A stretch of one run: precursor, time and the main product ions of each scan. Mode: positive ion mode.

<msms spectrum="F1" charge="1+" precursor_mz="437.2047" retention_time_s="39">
<MZ>83.0605 86.0965 95.0604 110.0714 136.0759 156.0770 157.1320 203.1026 207.1128 235.1194 253.1296 269.1595 290.1466 304.1762 322.1874 391.2092 419.2025</MZ>
<i>3 23 3 100 5 75 2 17 2 11 5 2 3 10 17 3 3</i>
</msms>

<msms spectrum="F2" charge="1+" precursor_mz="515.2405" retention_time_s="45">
<MZ>84.0447 84.0808 86.0964 127.0866 129.1024 130.0499 141.1024 147.0764 148.0603 155.0816 169.0978 186.1240 205.0821 214.1199 227.1027 244.1292 284.1247 301.1503 302.1342 402.1998</MZ>
<i>3 3 5 20 4 4 4 11 3 36 5 17 10 2 2 30 4 19 100 3</i>
</msms>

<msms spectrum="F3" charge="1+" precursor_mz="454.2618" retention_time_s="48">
<MZ>84.0809 86.0966 110.0712 126.0549 129.1023 134.0712 156.0767 169.1338 180.0769 183.1500 211.1440 215.1393 222.1241 240.1345 244.1656 254.1489 279.1446 307.1400 337.1870 341.1823 341.2188 454.2638</MZ>
<i>9 2 5 2 33 4 4 4 34 5 3 100 4 12 3 3 3 3 4 2 5 30</i>
</msms>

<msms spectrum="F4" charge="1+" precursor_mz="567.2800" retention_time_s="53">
<MZ>84.0809 128.0529 179.0437 195.0732 208.0703 224.1013 252.0953 281.1223 283.1016 309.1177 325.1494 327.1292 371.1543 380.1545 424.1799 468.2066 479.2226 523.2484 567.2759</MZ>
<i>2 1 2 2 1 2 2 3 2 2 5 7 5 13 18 22 2 13 100</i>
</msms>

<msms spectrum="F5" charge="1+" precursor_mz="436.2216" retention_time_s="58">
<MZ>83.0604 86.0966 93.0447 110.0714 123.0552 138.0527 138.0661 155.0929 158.0928 168.0769 169.0601 186.0874 211.1056 220.1196 221.1040 248.1144 249.0983 253.1657 260.1142 266.1251 271.1763 282.1450 287.1252 288.1089 299.1712 305.1353 306.1192 308.1576 323.1462 373.1989 391.1960 408.2358 419.1910 436.2191</MZ>
<i>3 10 2 100 2 3 3 25 2 4 3 7 9 3 6 12 24 5 6 36 4 3 11 28 6 22 3 19 26 6 18 24 8 67</i>
</msms>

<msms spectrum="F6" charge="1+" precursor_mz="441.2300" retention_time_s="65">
<MZ>84.0445 116.0707 169.1337 181.0972 197.1286 201.1233 209.0924 227.1029 229.1187 245.1137 298.1761 308.1601 326.1711 441.2350</MZ>
<i>4 32 100 5 57 4 7 77 4 8 3 3 47 16</i>
</msms>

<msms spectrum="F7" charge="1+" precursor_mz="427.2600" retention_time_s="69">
<MZ>84.0809 86.0966 98.0601 110.0716 126.0551 183.1493 195.1130 199.1079 211.1443 217.1187 296.1582 314.1705 409.2465 427.2578</MZ>
<i>3 44 23 3 23 91 7 7 81 99 3 100 2 21</i>
</msms>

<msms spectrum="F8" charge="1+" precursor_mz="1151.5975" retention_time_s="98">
<MZ>101.0712 110.0714 155.0929 166.0611 191.0824 207.1243 208.1085 209.0927 217.1194 220.1196 221.1044 235.1193 248.1147 249.0986 252.1472 266.1250 276.1097 294.1198 300.1463 314.1708 322.1762 328.1408 339.2049 345.1658 346.1519 363.1783 517.2655 628.2941 838.4381 886.4709 1151.5929</MZ>
<i>3 53 27 11 4 10 4 3 16 3 6 100 8 20 7 26 7 5 3 24 4 4 5 5 3 21 3 7 3 3 13</i>
</msms>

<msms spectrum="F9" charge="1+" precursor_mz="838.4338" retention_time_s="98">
<MZ>86.0966 110.0714 138.0662 155.0930 166.0614 181.0976 191.0815 207.1243 208.1084 209.0927 217.1093 219.1246 220.1201 221.1035 226.1192 235.1193 248.1146 249.0984 252.1456 266.1249 276.1093 294.1194 300.1451 322.1771 328.1406 339.2036 345.1670 363.1782 391.1737 476.2626 545.3209 556.2889 573.3150 628.2960 810.4361 838.4338</MZ>
<i>3 58 4 28 11 4 3 9 4 5 3 3 3 6 3 100 9 20 6 32 9 6 3 4 4 6 5 32 7 4 5 3 17 8 7 33</i>
</msms>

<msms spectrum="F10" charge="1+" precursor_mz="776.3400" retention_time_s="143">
<MZ>86.0966 88.0395 136.0758 141.0657 159.0766 185.0924 197.1286 203.1027 207.1128 225.1236 312.1552 340.1506 365.1829 366.1673 383.1927 411.1877 428.2168 546.2537 574.2563 732.4111</MZ>
<i>5 9 33 2 4 3 24 100 2 26 3 44 3 7 20 51 2 3 3 2</i>
</msms>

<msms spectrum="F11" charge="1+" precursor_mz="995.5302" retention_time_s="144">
<MZ>83.0604 110.0714 113.9858 129.0657 138.0656 155.0927 156.0765 181.0969 191.0816 209.0919 215.1393 226.1207 249.0972 260.8603 266.1249 300.1449 302.1611 312.1914 318.1549 345.1664 346.1513 363.1344 363.1781 402.7266 446.2150 474.2100 543.2606 571.2626 656.3521 684.3469 765.8802 787.4373 897.5947 995.5348</MZ>
<i>4 91 3 4 3 38 3 17 68 6 55 5 11 3 39 6 4 62 7 4 58 4 88 3 29 100 4 13 13 54 3 3 4 36</i>
</msms>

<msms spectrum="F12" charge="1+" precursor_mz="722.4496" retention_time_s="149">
<MZ>86.0967 130.0504 142.1228 147.0764 169.1336 197.1284 227.1028 244.1293 255.2063 283.2016 380.2550 440.2514 479.3222</MZ>
<i>4 5 92 23 11 5 7 100 22 28 5 13 18</i>
</msms>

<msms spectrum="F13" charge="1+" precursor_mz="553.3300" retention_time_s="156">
<MZ>86.0966 98.0601 126.0551 141.1026 155.1180 183.1132 183.1492 195.1129 200.1395 211.1443 213.1236 228.1344 229.1549 244.1298 325.1869 326.2074 553.3243</MZ>
<i>10 3 6 2 3 4 3 4 18 3 5 5 62 3 4 100 5</i>
</msms>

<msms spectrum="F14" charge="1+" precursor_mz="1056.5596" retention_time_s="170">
<MZ>86.0966 102.0551 127.0865 155.0816 185.1649 186.1239 187.0711 197.1283 201.1234 214.1191 229.1178 243.1336 256.1288 284.1239 300.1554 369.2141 397.2084 468.2822 496.2777 610.3195 625.3213 709.3871 843.4462</MZ>
<i>9 4 10 54 4 15 8 8 3 4 4 4 13 100 5 21 30 5 8 4 6 2 16</i>
</msms>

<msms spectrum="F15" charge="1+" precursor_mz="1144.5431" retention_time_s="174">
<MZ>142.9906 159.0504 199.0428 262.8491 296.0994 298.1164 301.7578 359.2040 369.1876 381.1875 484.2133 501.2778 523.2617 540.2219 639.3203 802.3458 865.4666 1029.5093 1144.5438</MZ>
<i>3 16 3 3 4 3 3 6 29 3 7 3 12 4 4 4 6 5 100</i>
</msms>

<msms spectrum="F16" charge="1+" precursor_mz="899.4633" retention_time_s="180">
<MZ>86.0963 274.0758 302.9370 347.2054 404.1536 503.2255 540.3535 687.7223 701.7313 855.4366 899.4632</MZ>
<i>4 3 3 4 32 6 3 3 3 100 85</i>
</msms>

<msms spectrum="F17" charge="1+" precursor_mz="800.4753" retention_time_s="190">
<MZ>86.0965 95.8685 98.0600 110.0714 116.0707 116.1147 183.1494 211.1441 221.1035 229.1549 249.0981 251.1486 256.2016 334.1866 362.1826 425.7722 439.2892 459.2333 475.2680 532.5174 544.3290 572.3210 800.4665</MZ>
<i>19 4 5 53 5 4 36 20 36 100 86 4 5 10 77 5 9 11 10 5 7 30 8</i>
</msms>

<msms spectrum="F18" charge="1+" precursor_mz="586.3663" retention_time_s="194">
<MZ>86.0967 126.0555 183.1497 211.1443 217.1350 229.1542 263.1389 324.2294 341.0500 360.1904 376.2252 473.2790 586.3586</MZ>
<i>31 2 40 38 3 3 100 10 3 14 8 3 16</i>
</msms>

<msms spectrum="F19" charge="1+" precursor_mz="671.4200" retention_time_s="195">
<MZ>86.0966 89.1003 110.0714 120.0811 126.0550 195.1132 217.1339 229.1546 245.1283 263.1391 279.1695 342.1828 360.1935 376.2233 473.2763</MZ>
<i>5 3 6 22 6 4 15 4 12 22 6 4 44 5 100</i>
</msms>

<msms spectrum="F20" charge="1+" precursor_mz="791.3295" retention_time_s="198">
<MZ>101.0834 160.0346 420.1543 457.3592 528.5620 626.2948 759.1558 791.3340</MZ>
<i>5 34 6 8 6 11 6 100</i>
</msms>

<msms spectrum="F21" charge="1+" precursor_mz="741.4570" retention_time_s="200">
<MZ>98.0606 120.0810 126.0552 142.1227 144.9454 217.1344 241.1926 245.1287 269.1862 279.1704 315.9392 339.8871 342.1829 360.1909 376.2240 419.1882 473.2762 481.1062 726.3331</MZ>
<i>4 21 4 35 3 22 4 16 4 12 3 3 4 5 11 3 100 3 4</i>
</msms>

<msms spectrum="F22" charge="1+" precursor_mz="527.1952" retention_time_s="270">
<MZ>78.1078 116.9860 187.0280 205.0384 207.0693 225.0803 229.0547 231.9581 243.0883 247.0643 252.8356 265.0743 301.1110 319.1214 337.1332 345.1378 363.1502 379.1589 397.1706 405.1748 409.2249 423.1857 424.7472 439.1801 441.1956</MZ>
<i>5 5 71 20 29 100 6 7 6 65 6 44 35 77 11 76 23 19 13 6 22 31 6 44 9</i>
</msms>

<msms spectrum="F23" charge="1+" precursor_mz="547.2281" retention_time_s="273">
<MZ>75.0446 88.9972 110.8802 136.0281 162.9977 225.2323 275.1730 277.1056 294.8282 299.0863 340.3039 351.1569 369.7581 407.2209 547.2251</MZ>
<i>5 40 6 5 100 5 6 6 7 6 6 43 6 22 14</i>
</msms>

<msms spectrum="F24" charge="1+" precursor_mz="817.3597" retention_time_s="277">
<MZ>149.0207 167.0318 176.9924 195.0036 246.9986 321.0343 339.0471 501.1013 501.3038 663.3567 725.3116 817.3596</MZ>
<i>5 2 23 20 7 25 8 4 99 32 3 100</i>
</msms>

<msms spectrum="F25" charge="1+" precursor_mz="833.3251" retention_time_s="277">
<MZ>98.9755 158.9972 170.9968 177.0077 189.0070 201.0078 219.0177 231.0202 237.0283 261.0284 275.0444 279.0387 293.0539 302.0535 321.0497 437.0975 455.1085 593.4978 599.3475 679.3157 745.3120 749.3834 833.3258</MZ>
<i>3 18 5 7 5 4 35 4 36 49 5 100 29 4 23 16 46 3 3 6 3 3 69</i>
</msms>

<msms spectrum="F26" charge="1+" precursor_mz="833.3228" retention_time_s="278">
<MZ>91.9247 115.0914 158.9966 201.0235 219.0179 229.0433 237.0285 261.0281 279.0381 293.0545 321.0501 437.0982 455.1078 472.0771 474.0094 514.5326 702.4907 762.1335 833.3209</MZ>
<i>11 5 9 7 29 7 30 50 100 32 25 7 35 6 6 5 7 6 79</i>
</msms>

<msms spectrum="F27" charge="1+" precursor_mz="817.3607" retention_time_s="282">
<MZ>77.0565 95.9886 100.9535 176.9925 195.0031 246.9982 321.0346 339.0475 429.6568 501.3032 597.6271 620.6689 663.3574 725.3138 738.1071 794.8018 817.3607</MZ>
<i>3 3 4 19 20 7 19 5 3 100 3 3 30 4 4 4 87</i>
</msms>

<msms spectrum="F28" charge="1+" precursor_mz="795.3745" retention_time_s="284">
<MZ>98.9842 127.0393 149.8752 173.0205 183.0054 409.1745</MZ>
<i>12 12 5 7 6 100</i>
</msms>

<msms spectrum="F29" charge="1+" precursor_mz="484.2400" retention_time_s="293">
<MZ>94.9051 100.0348 115.0865 124.9378 142.9482 167.9797 185.9909 189.8738 234.9967 270.0490 423.1890 441.2000 484.2419</MZ>
<i>3 3 5 36 11 60 24 3 3 3 22 7 100</i>
</msms>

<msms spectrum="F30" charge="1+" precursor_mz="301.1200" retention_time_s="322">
<MZ>84.0809 98.9843 101.1074 103.0391 111.0917 129.1023 130.0863 155.0104 186.1123 266.0787 283.1052 284.0891 301.1155</MZ>
<i>100 3 5 3 4 23 6 3 3 12 9 11 36</i>
</msms>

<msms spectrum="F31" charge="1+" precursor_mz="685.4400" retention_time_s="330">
<MZ>86.0966 120.9661 164.0082 183.1128 185.1657 199.1807 201.1234 213.1589 215.1034 227.1758 229.1196 245.1869 267.2431 281.2229 328.1860 342.2032 360.2147 395.2657 423.2603 441.2706 455.2896 526.3598 544.4435 554.3544 603.3742 685.4375</MZ>
<i>25 2 1 2 1 17 9 1 2 16 4 2 1 1 4 4 1 3 1 6 1 2 1 2 1 100</i>
</msms>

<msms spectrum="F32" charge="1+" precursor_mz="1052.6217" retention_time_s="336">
<MZ>86.0964 86.9464 96.0976 289.1493 348.1534 365.2531 369.1375 453.2462 552.8243 553.0938 570.9882 710.4442 818.9146 1052.6257</MZ>
<i>6 5 5 7 6 10 10 9 7 6 7 9 8 100</i>
</msms>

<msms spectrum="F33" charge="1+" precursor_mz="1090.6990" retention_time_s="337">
<MZ>91.9248 281.1840 320.2312 365.2544 375.2723 391.2678 463.2511 689.4906 721.4476 760.5243 832.4985 1090.6985</MZ>
<i>2 8 13 4 3 36 15 3 30 11 21 100</i>
</msms>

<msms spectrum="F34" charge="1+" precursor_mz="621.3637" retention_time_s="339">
<MZ>98.0619 129.9161 165.9301 249.9544 267.8206 279.0842 393.1545 449.2149 493.0159 505.2796 529.4039 540.2446 561.3401 621.3611</MZ>
<i>2 2 2 2 2 2 2 13 2 3 2 2 45 100</i>
</msms>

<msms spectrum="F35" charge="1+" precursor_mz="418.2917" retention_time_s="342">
<MZ>171.0106 258.2742 306.1679 377.3216 418.2925</MZ>
<i>3 3 6 15 100</i>
</msms>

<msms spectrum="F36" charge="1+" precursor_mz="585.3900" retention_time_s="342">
<MZ>171.0652 205.1703 289.1919 317.1871 320.3735 332.1848 335.1948 359.1595 361.2356 421.2559 585.3959</MZ>
<i>14 9 3 17 3 5 18 2 8 100 51</i>
</msms>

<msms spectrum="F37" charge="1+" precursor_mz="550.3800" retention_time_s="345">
<MZ>148.0758 175.1122 189.1274 192.0654 216.1385 217.1225 235.1331 258.1487 262.1437 276.1593 304.1537 322.1649 332.2221 360.2187 378.2279 434.2893 490.3525 509.2792</MZ>
<i>6 3 6 12 8 10 5 14 6 36 43 35 13 6 100 5 23 6</i>
</msms>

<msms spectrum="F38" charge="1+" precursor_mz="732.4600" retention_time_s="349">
<MZ>159.0811 195.0033 202.1590 214.1597 215.1429 220.0713 233.1542 242.1544 243.1385 244.1692 246.9278 260.1646 261.1487 270.1495 279.1614 288.1593 306.1698 312.8710 324.1817 328.1534 366.1875 388.1749 391.2114 500.2990 560.3165 612.4189 620.3435 672.4470 732.4670</MZ>
<i>1 7 1 3 1 1 3 3 1 1 1 19 3 3 1 6 20 1 4 2 1 3 1 5 5 1 3 18 100</i>
</msms>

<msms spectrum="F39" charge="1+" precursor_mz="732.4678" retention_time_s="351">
<MZ>81.0704 150.9676 176.0876 183.9315 195.0033 196.0067 200.1440 214.1600 215.1433 233.1537 242.1534 243.1381 244.1689 260.1648 261.1485 270.1493 278.8967 288.1591 305.1520 306.1699 324.1806 328.1494 352.8171 388.1786 422.4651 500.2990 552.4020 612.4260 672.4445 732.4689</MZ>
<i>2 2 2 2 37 2 2 7 4 3 16 4 2 12 3 4 2 14 2 18 8 3 2 2 2 7 2 3 18 100</i>
</msms>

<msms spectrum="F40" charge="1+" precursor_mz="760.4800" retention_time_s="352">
<MZ>184.0730 200.1735 346.1807 496.5851 588.3506 647.4433 648.4521 700.4720 760.4878</MZ>
<i>6 5 6 6 31 8 28 54 100</i>
</msms>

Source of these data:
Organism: Bacillus subtilis
Acquired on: Q Exactive
Medium: LB
Project: Bacilus subtilis fungus interaction II
